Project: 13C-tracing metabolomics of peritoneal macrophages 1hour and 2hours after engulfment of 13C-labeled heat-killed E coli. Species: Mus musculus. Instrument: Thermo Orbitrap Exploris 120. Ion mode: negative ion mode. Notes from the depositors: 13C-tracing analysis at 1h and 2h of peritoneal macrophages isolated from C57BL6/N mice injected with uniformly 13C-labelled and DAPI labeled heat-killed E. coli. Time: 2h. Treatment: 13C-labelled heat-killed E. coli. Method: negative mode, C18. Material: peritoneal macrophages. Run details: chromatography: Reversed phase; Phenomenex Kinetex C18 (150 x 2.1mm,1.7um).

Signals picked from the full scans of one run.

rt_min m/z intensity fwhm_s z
2.58 86.060 1.2e6 2 -
2.58 116.929 2.4e7 4 -
2.58 861.550 8.3e6 4 1
2.58 897.586 9.9e5 2 1
2.58 871.570 7.6e5 3 1
2.59 136.892 4.0e6 5 -
2.60 368.266 7.2e6 81 -
2.60 515.282 9.0e5 61 -
2.60 530.302 7.6e5 8 -
2.60 365.280 7.2e5 5 -
2.61 799.550 4.0e6 2 1
2.63 365.265 9.9e7 81 -
2.63 227.202 2.9e6 1 -
2.63 441.263 2.8e6 48 -
2.64 367.262 3.7e7 82 -
2.64 389.292 6.9e5 6 -
2.64 887.566 3.6e6 3 1
2.64 158.939 2.0e6 6 -
2.64 557.497 2.0e6 2 1
2.64 228.205 9.2e5 2 -
2.65 116.929 2.2e7 5 -
2.65 145.963 1.9e6 8 -
2.65 303.233 1.4e7 2 1
2.65 339.210 2.6e6 2 1
2.65 633.529 2.3e6 2 1
2.66 871.570 8.2e5 3 1
2.69 116.929 2.1e7 3 -
2.69 329.249 2.2e6 2 1
2.69 158.939 1.9e6 3 -
2.69 253.217 1.7e6 3 1
2.69 135.895 1.4e6 12 -
2.69 112.986 1.2e6 32 -
2.70 769.623 7.9e5 2 -
2.71 441.278 9.1e5 2 1
2.73 114.934 1.2e6 26 -
2.73 116.929 2.0e7 2 -
2.73 913.581 3.3e6 3 1
2.73 480.310 1.4e6 6 -
2.74 365.249 1.1e6 3 1
2.74 279.233 4.9e6 2 1
2.75 609.528 1.3e6 2 1
2.75 135.895 1.5e6 6 -
2.75 367.270 1.4e6 2 -
2.78 158.939 1.9e6 5 -
2.78 797.533 1.6e6 2 1
2.79 391.262 1.7e6 2 1
2.81 116.929 2.1e7 5 -
2.81 367.269 1.4e6 11 -
2.81 241.217 1.1e6 2 1
2.82 838.560 2.4e6 23 1
2.82 721.503 2.6e6 2 -
2.82 365.249 7.5e5 5 1
2.83 747.518 9.4e6 3 1
2.83 135.895 1.6e6 2 -
2.83 305.249 1.2e6 2 1
2.84 763.572 7.5e5 4 1
2.84 365.250 7.6e5 11 -
2.86 773.534 2.0e6 3 1
2.86 393.296 8.8e5 71 -
2.87 116.929 2.1e7 3 -
2.87 158.939 2.1e6 5 -
2.87 145.963 1.9e6 16 -
2.88 117.929 2.5e6 17 -
2.88 135.895 1.5e6 4 -
2.91 863.566 2.1e6 4 1
2.91 367.270 1.4e6 8 -
2.92 158.939 2.0e6 2 -
2.92 775.550 1.5e6 3 1
2.92 284.290 8.6e5 2 -
2.92 331.264 2.1e6 2 1
2.92 367.242 1.1e6 2 1
2.93 464.315 7.1e5 6 -
2.94 116.929 2.0e7 5 -
2.94 801.565 8.2e5 2 1
2.95 135.895 1.7e6 4 -
2.96 366.268 2.0e7 81 -
2.96 485.271 1.9e6 80 -
2.96 369.258 1.5e6 78 -
2.96 513.366 1.1e6 62 -
2.99 116.929 1.8e7 2 -
3.00 145.963 1.6e6 2 -
3.00 572.482 7.6e5 8 -
3.01 585.529 7.1e6 3 1
3.02 255.233 4.1e7 2 1
3.02 136.892 5.4e6 10 -
3.02 351.221 1.9e6 2 1
3.02 135.895 1.9e6 3 -
3.02 291.210 7.4e5 2 1
3.03 158.939 2.5e6 8 -
3.03 153.869 1.2e6 18 -
3.03 134.895 1.7e7 11 -
3.03 136.892 5.1e6 3 -
3.03 132.900 8.9e5 24 -
3.04 487.268 8.7e5 59 -
3.05 145.963 1.7e6 3 -
3.05 509.362 5.6e7 81 1
3.05 153.869 1.2e6 7 -
3.05 513.356 1.1e6 47 -
3.06 844.563 7.3e5 37 -
3.07 281.249 6.9e6 2 1
